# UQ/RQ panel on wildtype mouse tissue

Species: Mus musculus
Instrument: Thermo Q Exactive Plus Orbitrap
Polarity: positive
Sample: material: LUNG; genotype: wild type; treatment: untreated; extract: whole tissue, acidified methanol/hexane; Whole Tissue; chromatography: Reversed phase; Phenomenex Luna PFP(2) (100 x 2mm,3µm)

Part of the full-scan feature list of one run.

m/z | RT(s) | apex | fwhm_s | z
643.457 | 264 | 3.9e4 | 3 | -
859.542 | 264 | 3.8e4 | 15 | -
795.534 | 264 | 3.8e4 | 10 | -
611.604 | 264 | 3.7e4 | 14 | -
667.516 | 264 | 2.5e4 | 9 | -
956.754 | 264 | 2.7e4 | 4 | -
632.417 | 264 | 2.6e4 | 2 | -
875.650 | 264 | 2.4e4 | 7 | -
822.654 | 265 | 6.2e4 | 4 | 1
859.671 | 265 | 4.8e4 | 15 | -
894.174 | 265 | 3.4e4 | 5 | -
705.483 | 265 | 3.2e4 | 4 | -
645.446 | 265 | 3.1e4 | 9 | -
958.720 | 265 | 3.0e4 | 7 | -
627.410 | 266 | 6.3e4 | 2 | -
800.644 | 266 | 4.7e4 | 4 | -
710.470 | 266 | 3.8e4 | 12 | -
873.644 | 266 | 3.1e4 | 5 | -
725.435 | 266 | 2.6e4 | 5 | -
809.697 | 266 | 2.4e4 | 3 | -
602.593 | 266 | 2.4e4 | 4 | -
840.692 | 266 | 6.6e4 | 5 | -
633.640 | 266 | 5.9e4 | 23 | -
855.653 | 266 | 5.3e4 | 14 | 1
950.663 | 266 | 4.9e4 | 14 | -
924.766 | 266 | 4.2e4 | 10 | -
644.497 | 266 | 4.0e4 | 4 | -
948.636 | 266 | 3.2e4 | 6 | -
941.738 | 267 | 6.2e4 | 14 | -
842.700 | 267 | 5.2e4 | 4 | -
903.606 | 267 | 4.5e4 | 2 | -
780.680 | 267 | 3.7e4 | 5 | -
974.748 | 267 | 3.4e4 | 2 | -
666.617 | 267 | 2.7e4 | 4 | -
795.669 | 267 | 2.3e4 | 4 | -
716.549 | 267 | 5.6e4 | 8 | -
698.547 | 267 | 3.2e4 | 10 | -
735.497 | 267 | 3.0e4 | 3 | -
678.593 | 267 | 2.8e4 | 6 | 1
668.612 | 267 | 2.7e4 | 10 | -
874.625 | 268 | 5.1e4 | 6 | 1
712.578 | 268 | 4.8e4 | 8 | -
680.612 | 268 | 4.7e4 | 13 | -
722.626 | 268 | 4.2e4 | 10 | -
638.574 | 268 | 3.2e4 | 2 | -
878.755 | 268 | 2.9e4 | 6 | -
767.502 | 269 | 4.6e4 | 9 | -
625.598 | 269 | 4.3e4 | 3 | -
818.598 | 269 | 4.2e4 | 6 | -
681.514 | 269 | 3.8e4 | 2 | -
954.745 | 269 | 6.6e4 | 10 | -
890.636 | 269 | 6.5e4 | 7 | -
751.490 | 269 | 6.5e4 | 20 | -
971.753 | 269 | 5.9e4 | 24 | 1
627.397 | 269 | 5.7e4 | 6 | -
854.718 | 269 | 5.1e4 | 6 | -
713.564 | 269 | 3.9e4 | 7 | -
611.438 | 269 | 2.9e4 | 4 | -
727.581 | 270 | 6.9e4 | 5 | -
743.571 | 270 | 6.5e4 | 10 | -
780.572 | 270 | 6.5e4 | 4 | -
995.675 | 270 | 6.4e4 | 35 | -
666.525 | 270 | 6.2e4 | 6 | -
901.672 | 270 | 6.1e4 | 5 | -
847.617 | 270 | 6.0e4 | 7 | -
695.556 | 270 | 4.7e4 | 4 | -
661.453 | 270 | 4.5e4 | 20 | -
991.672 | 270 | 4.2e4 | 6 | 1
833.449 | 270 | 4.2e4 | 3 | -
600.350 | 270 | 4.1e4 | 23 | -
629.462 | 270 | 4.1e4 | 3 | 1
684.388 | 270 | 3.4e4 | 10 | -
666.642 | 270 | 3.4e4 | 3 | -
989.701 | 270 | 3.2e4 | 6 | -
623.611 | 270 | 2.9e4 | 3 | -
710.563 | 270 | 2.4e4 | 3 | -
625.511 | 271 | 6.3e4 | 4 | -
924.616 | 271 | 6.1e4 | 6 | -
965.690 | 271 | 6.0e4 | 6 | -
947.660 | 271 | 5.9e4 | 7 | -
645.442 | 271 | 5.6e4 | 5 | 1
782.552 | 271 | 4.9e4 | 6 | -
970.723 | 271 | 4.8e4 | 14 | -
656.489 | 271 | 4.3e4 | 3 | -
981.680 | 271 | 3.8e4 | 18 | -
726.576 | 271 | 3.4e4 | 3 | -
627.537 | 271 | 3.1e4 | 4 | -
609.337 | 271 | 2.8e4 | 5 | -
876.794 | 271 | 6.4e4 | 6 | -
637.392 | 271 | 6.4e4 | 10 | -
645.553 | 271 | 5.8e4 | 4 | -
975.740 | 271 | 5.4e4 | 6 | 1
983.687 | 271 | 5.1e4 | 9 | -
977.704 | 271 | 4.7e4 | 8 | -
699.593 | 271 | 4.2e4 | 7 | -
699.519 | 271 | 3.9e4 | 6 | -
846.743 | 271 | 3.3e4 | 4 | -
993.674 | 272 | 6.5e4 | 49 | -
926.704 | 272 | 6.2e4 | 21 | -
859.703 | 272 | 6.1e4 | 6 | -
973.733 | 272 | 5.2e4 | 20 | -
948.752 | 272 | 4.0e4 | 7 | -
713.574 | 272 | 3.7e4 | 7 | -
987.745 | 272 | 3.1e4 | 12 | -
606.404 | 272 | 2.6e4 | 6 | -
797.640 | 272 | 5.8e4 | 3 | -
848.770 | 272 | 5.7e4 | 5 | -
875.785 | 272 | 5.3e4 | 6 | -
716.577 | 272 | 5.2e4 | 3 | -
670.554 | 272 | 4.4e4 | 4 | -
890.785 | 272 | 3.7e4 | 10 | -
740.616 | 272 | 3.0e4 | 7 | -
738.642 | 272 | 2.8e4 | 4 | -
980.278 | 272 | 2.4e4 | 7 | 1
798.683 | 273 | 6.8e4 | 4 | -
750.660 | 273 | 3.6e4 | 6 | -
708.638 | 273 | 3.4e4 | 7 | -
724.638 | 273 | 3.1e4 | 5 | -
864.764 | 273 | 2.3e4 | 5 | -
780.684 | 274 | 5.2e4 | 4 | -
696.469 | 274 | 3.8e4 | 3 | -
752.660 | 274 | 2.6e4 | 3 | -
724.499 | 274 | 5.5e4 | 4 | -
607.475 | 274 | 5.3e4 | 5 | -
878.763 | 274 | 3.0e4 | 6 | -
821.706 | 274 | 2.8e4 | 7 | -
776.445 | 274 | 2.7e4 | 7 | -
889.662 | 275 | 5.9e4 | 5 | -
785.571 | 275 | 5.3e4 | 6 | -
764.679 | 275 | 4.7e4 | 7 | -
675.512 | 275 | 4.5e4 | 4 | -
816.660 | 275 | 3.9e4 | 7 | -
640.585 | 275 | 3.2e4 | 5 | -
671.577 | 275 | 2.6e4 | 6 | -
619.598 | 275 | 5.1e4 | 3 | -
839.660 | 275 | 4.7e4 | 15 | -
696.577 | 275 | 4.2e4 | 5 | -
960.764 | 276 | 5.5e4 | 3 | -
662.592 | 276 | 5.1e4 | 5 | -
666.588 | 276 | 5.1e4 | 2 | -
701.541 | 276 | 4.6e4 | 4 | -
807.549 | 276 | 3.8e4 | 11 | -
667.407 | 276 | 3.0e4 | 7 | -
716.557 | 276 | 3.0e4 | 4 | -
650.619 | 276 | 2.4e4 | 6 | -
845.503 | 276 | 2.3e4 | 6 | -
798.684 | 277 | 6.5e4 | 17 | -
664.626 | 277 | 5.8e4 | 3 | 1
726.589 | 277 | 4.1e4 | 10 | -
617.505 | 277 | 2.9e4 | 6 | -
629.604 | 277 | 2.9e4 | 4 | -
618.422 | 277 | 2.8e4 | 4 | -
990.741 | 277 | 2.8e4 | 7 | -
629.475 | 277 | 2.5e4 | 7 | -
615.493 | 277 | 6.4e4 | 3 | -
793.542 | 277 | 6.1e4 | 6 | -
601.518 | 277 | 6.0e4 | 3 | -
799.561 | 277 | 5.2e4 | 4 | -
631.473 | 277 | 4.9e4 | 3 | 1
942.724 | 277 | 4.8e4 | 4 | -
820.704 | 277 | 3.8e4 | 5 | -
642.503 | 277 | 3.6e4 | 4 | -
974.743 | 277 | 3.3e4 | 14 | -
717.532 | 277 | 3.1e4 | 4 | -
779.568 | 277 | 3.0e4 | 9 | -
988.727 | 277 | 2.3e4 | 6 | -
901.695 | 278 | 4.7e4 | 5 | -
720.639 | 278 | 3.1e4 | 4 | -
890.768 | 278 | 2.4e4 | 5 | -
815.537 | 278 | 2.3e4 | 5 | -
702.548 | 279 | 5.2e4 | 5 | -
824.697 | 279 | 4.0e4 | 4 | -
700.554 | 279 | 3.8e4 | 4 | -
600.472 | 279 | 3.2e4 | 46 | -
645.450 | 279 | 2.8e4 | 4 | -
770.618 | 279 | 6.8e4 | 21 | -
956.733 | 279 | 4.4e4 | 3 | -
628.499 | 279 | 4.1e4 | 11 | -
955.730 | 279 | 4.0e4 | 4 | -
994.655 | 279 | 3.7e4 | 6 | -
833.437 | 279 | 3.6e4 | 9 | -
622.429 | 279 | 3.4e4 | 5 | -
651.546 | 279 | 3.3e4 | 4 | -
978.738 | 279 | 3.2e4 | 8 | -
990.756 | 279 | 3.2e4 | 7 | -
848.615 | 279 | 3.1e4 | 8 | -
880.753 | 279 | 3.1e4 | 7 | -
746.517 | 279 | 2.9e4 | 8 | -
744.560 | 279 | 2.9e4 | 6 | -
901.684 | 280 | 5.7e4 | 11 | -
947.646 | 280 | 4.9e4 | 9 | -
676.609 | 280 | 4.6e4 | 4 | 1
795.523 | 280 | 4.3e4 | 7 | -
991.633 | 280 | 3.9e4 | 6 | -
821.551 | 280 | 3.3e4 | 6 | -
831.486 | 280 | 3.1e4 | 14 | -
618.418 | 280 | 2.7e4 | 7 | -
823.559 | 280 | 2.6e4 | 9 | -
778.549 | 280 | 5.8e4 | 7 | -
706.491 | 280 | 4.4e4 | 7 | -
614.480 | 280 | 2.8e4 | 22 | -
862.635 | 281 | 5.6e4 | 4 | -
962.739 | 281 | 3.8e4 | 7 | -
878.588 | 281 | 3.3e4 | 9 | -
960.719 | 281 | 3.1e4 | 3 | -
804.585 | 281 | 2.7e4 | 9 | -
735.553 | 281 | 2.7e4 | 4 | -
765.383 | 281 | 2.4e4 | 2 | -
877.572 | 282 | 5.2e4 | 27 | -
691.428 | 282 | 5.0e4 | 3 | -
662.445 | 282 | 4.2e4 | 14 | -
810.556 | 282 | 3.6e4 | 10 | -
875.633 | 282 | 2.9e4 | 7 | -
683.962 | 282 | 2.7e4 | 2 | -
968.642 | 282 | 6.0e4 | 22 | -
849.587 | 282 | 5.5e4 | 10 | -
846.627 | 282 | 4.7e4 | 9 | -
844.618 | 282 | 3.8e4 | 6 | -
650.430 | 282 | 3.4e4 | 20 | -
906.529 | 282 | 2.9e4 | 14 | -
745.532 | 282 | 2.8e4 | 9 | -
771.538 | 282 | 2.7e4 | 7 | -
806.565 | 282 | 2.7e4 | 19 | -
734.663 | 282 | 2.6e4 | 4 | -
605.610 | 282 | 2.5e4 | 10 | -
924.634 | 283 | 6.8e4 | 31 | -
899.699 | 283 | 6.8e4 | 19 | -
801.619 | 283 | 6.7e4 | 57 | -
644.372 | 283 | 6.6e4 | 49 | -
902.691 | 283 | 6.2e4 | 39 | -
932.687 | 283 | 5.8e4 | 4 | -
957.712 | 283 | 5.7e4 | 14 | -
667.535 | 283 | 4.7e4 | 2 | -
959.719 | 283 | 4.2e4 | 4 | -
769.595 | 283 | 3.7e4 | 4 | -
965.676 | 283 | 3.7e4 | 6 | -
904.613 | 283 | 3.6e4 | 10 | -
859.540 | 283 | 3.5e4 | 27 | -
705.515 | 283 | 3.3e4 | 4 | -
817.605 | 283 | 2.7e4 | 9 | -
606.607 | 283 | 2.5e4 | 5 | -
820.594 | 283 | 6.2e4 | 15 | -
926.704 | 283 | 6.2e4 | 16 | -
799.567 | 283 | 6.2e4 | 19 | 1
845.637 | 283 | 6.0e4 | 42 | -
952.681 | 283 | 5.9e4 | 25 | -
677.468 | 283 | 5.2e4 | 13 | -
955.744 | 283 | 4.9e4 | 7 | -
787.446 | 283 | 4.9e4 | 55 | -
796.676 | 283 | 4.8e4 | 12 | -
900.680 | 283 | 4.4e4 | 10 | -
873.676 | 283 | 4.3e4 | 4 | -
961.730 | 283 | 4.2e4 | 10 | -
600.346 | 283 | 4.2e4 | 12 | -
888.738 | 283 | 3.9e4 | 5 | -
684.383 | 283 | 3.5e4 | 4 | -
606.413 | 283 | 3.2e4 | 4 | -
715.443 | 283 | 3.2e4 | 16 | -
990.733 | 283 | 3.0e4 | 9 | -
987.743 | 283 | 2.3e4 | 5 | -
874.640 | 283 | 2.3e4 | 14 | -
930.727 | 285 | 6.3e4 | 18 | -
624.601 | 285 | 3.7e4 | 4 | -
878.757 | 285 | 3.2e4 | 4 | -
948.651 | 285 | 2.7e4 | 5 | -
691.500 | 285 | 2.6e4 | 4 | -
690.628 | 285 | 5.9e4 | 6 | 1
733.545 | 285 | 5.7e4 | 5 | -
640.343 | 285 | 4.5e4 | 56 | -
836.726 | 285 | 4.4e4 | 3 | -
795.684 | 285 | 4.2e4 | 3 | -
644.494 | 285 | 4.0e4 | 62 | -
769.615 | 285 | 3.9e4 | 12 | -
755.564 | 285 | 3.7e4 | 12 | -
859.714 | 285 | 3.6e4 | 4 | -
624.489 | 285 | 3.3e4 | 4 | -
754.628 | 285 | 3.0e4 | 4 | -
658.608 | 285 | 3.0e4 | 5 | 1
618.617 | 285 | 2.8e4 | 4 | -
878.603 | 285 | 2.4e4 | 4 | -
657.380 | 285 | 2.4e4 | 23 | -
657.507 | 286 | 5.7e4 | 5 | -
906.654 | 286 | 5.0e4 | 12 | -
828.673 | 286 | 4.7e4 | 4 | -
843.679 | 286 | 4.5e4 | 14 | -
626.598 | 286 | 4.5e4 | 4 | 1
617.518 | 286 | 4.2e4 | 4 | -
785.575 | 286 | 3.8e4 | 7 | -
778.555 | 286 | 3.8e4 | 20 | -
830.652 | 286 | 3.6e4 | 4 | -
735.577 | 286 | 3.5e4 | 12 | -
888.766 | 286 | 3.3e4 | 6 | -
659.517 | 286 | 3.2e4 | 12 | -
744.428 | 286 | 3.2e4 | 17 | -
764.510 | 286 | 3.2e4 | 12 | -
728.412 | 286 | 3.1e4 | 19 | -
833.414 | 286 | 3.1e4 | 15 | -
711.542 | 286 | 2.8e4 | 6 | -
815.549 | 286 | 2.7e4 | 5 | -
660.493 | 286 | 2.5e4 | 19 | -
699.507 | 287 | 6.9e4 | 3 | -
647.468 | 287 | 6.3e4 | 6 | -
950.664 | 287 | 6.0e4 | 28 | -
703.534 | 287 | 4.8e4 | 7 | -
732.531 | 287 | 4.7e4 | 5 | -
652.542 | 287 | 4.6e4 | 4 | -
683.529 | 287 | 4.4e4 | 3 | -
901.699 | 287 | 4.4e4 | 12 | -
786.590 | 287 | 4.2e4 | 12 | -
959.732 | 287 | 4.2e4 | 10 | -
969.679 | 287 | 4.2e4 | 6 | -
658.506 | 287 | 4.1e4 | 57 | -
601.523 | 287 | 3.9e4 | 12 | -
700.397 | 287 | 3.7e4 | 6 | -
765.510 | 287 | 3.7e4 | 9 | -
807.530 | 287 | 3.5e4 | 13 | -
701.515 | 287 | 2.8e4 | 4 | -
692.653 | 287 | 2.5e4 | 7 | -
628.388 | 287 | 2.4e4 | 9 | -
748.531 | 287 | 5.4e4 | 46 | -
753.484 | 287 | 5.2e4 | 3 | -
837.583 | 287 | 4.6e4 | 2 | -
916.692 | 287 | 4.5e4 | 7 | -
954.758 | 287 | 3.5e4 | 6 | -
711.416 | 287 | 2.7e4 | 7 | -
781.621 | 287 | 2.7e4 | 7 | -
634.644 | 287 | 2.4e4 | 4 | -
981.650 | 287 | 2.3e4 | 2 | -
688.398 | 288 | 5.3e4 | 57 | -
833.562 | 288 | 4.9e4 | 23 | -
843.698 | 288 | 3.7e4 | 12 | -
848.749 | 288 | 3.6e4 | 8 | -
776.433 | 288 | 3.5e4 | 44 | -
973.762 | 288 | 3.4e4 | 4 | -
672.520 | 288 | 2.5e4 | 5 | -
824.699 | 288 | 2.5e4 | 7 | -
838.575 | 288 | 2.4e4 | 6 | -
826.702 | 288 | 2.4e4 | 6 | -
743.568 | 288 | 2.4e4 | 10 | -
672.626 | 289 | 3.6e4 | 4 | 1
624.608 | 289 | 3.2e4 | 5 | -
651.552 | 289 | 2.6e4 | 5 | -
737.561 | 290 | 6.6e4 | 7 | -
945.743 | 290 | 5.7e4 | 2 | -
640.634 | 290 | 5.0e4 | 6 | -
847.629 | 290 | 4.9e4 | 24 | -
764.642 | 290 | 4.1e4 | 2 | 1
790.674 | 290 | 3.3e4 | 3 | -
650.441 | 290 | 3.0e4 | 12 | -
763.513 | 290 | 3.0e4 | 9 | -
618.624 | 290 | 2.9e4 | 5 | -
726.450 | 290 | 2.8e4 | 10 | -
619.526 | 290 | 2.7e4 | 9 | -
769.599 | 290 | 5.3e4 | 5 | -
785.565 | 290 | 5.2e4 | 4 | -
753.500 | 290 | 5.0e4 | 3 | -
704.640 | 290 | 4.9e4 | 3 | 1
633.436 | 290 | 2.6e4 | 2 | -
684.388 | 290 | 2.5e4 | 6 | -
667.403 | 291 | 3.5e4 | 23 | -
932.679 | 291 | 4.1e4 | 4 | -
825.671 | 291 | 2.6e4 | 4 | -
981.282 | 291 | 2.4e4 | 24 | 1
777.562 | 292 | 5.7e4 | 6 | -
757.582 | 292 | 3.7e4 | 13 | -
814.644 | 293 | 6.0e4 | 5 | -
766.529 | 293 | 3.9e4 | 13 | -
767.495 | 293 | 3.4e4 | 9 | -
783.610 | 293 | 3.4e4 | 10 | -
960.736 | 293 | 3.2e4 | 12 | -
979.680 | 293 | 2.6e4 | 7 | -
998.291 | 293 | 6.0e4 | 4 | 1
963.725 | 293 | 4.3e4 | 21 | -
744.438 | 293 | 2.8e4 | 16 | -
704.520 | 293 | 2.5e4 | 6 | -
618.419 | 293 | 2.3e4 | 11 | -
906.523 | 293 | 2.3e4 | 4 | -
607.530 | 294 | 4.2e4 | 6 | -
903.589 | 294 | 3.9e4 | 9 | -
809.541 | 294 | 2.5e4 | 6 | -
686.635 | 294 | 2.4e4 | 5 | -
980.278 | 294 | 2.4e4 | 34 | -
631.528 | 295 | 3.2e4 | 10 | -
766.518 | 295 | 3.2e4 | 6 | -
601.514 | 295 | 3.7e4 | 13 | -
970.725 | 295 | 3.1e4 | 20 | -
606.410 | 295 | 3.0e4 | 53 | -
965.674 | 295 | 2.7e4 | 6 | -
795.520 | 295 | 2.7e4 | 10 | -
815.542 | 295 | 2.5e4 | 14 | -
994.665 | 295 | 2.5e4 | 4 | -
949.668 | 296 | 6.8e4 | 6 | -
711.552 | 296 | 6.6e4 | 5 | 1
743.418 | 296 | 6.4e4 | 14 | -
659.527 | 296 | 5.5e4 | 5 | -
736.539 | 296 | 5.4e4 | 4 | -
827.624 | 296 | 5.2e4 | 9 | 1
803.611 | 296 | 4.9e4 | 30 | -
770.621 | 296 | 4.7e4 | 59 | -
707.478 | 296 | 4.4e4 | 4 | -
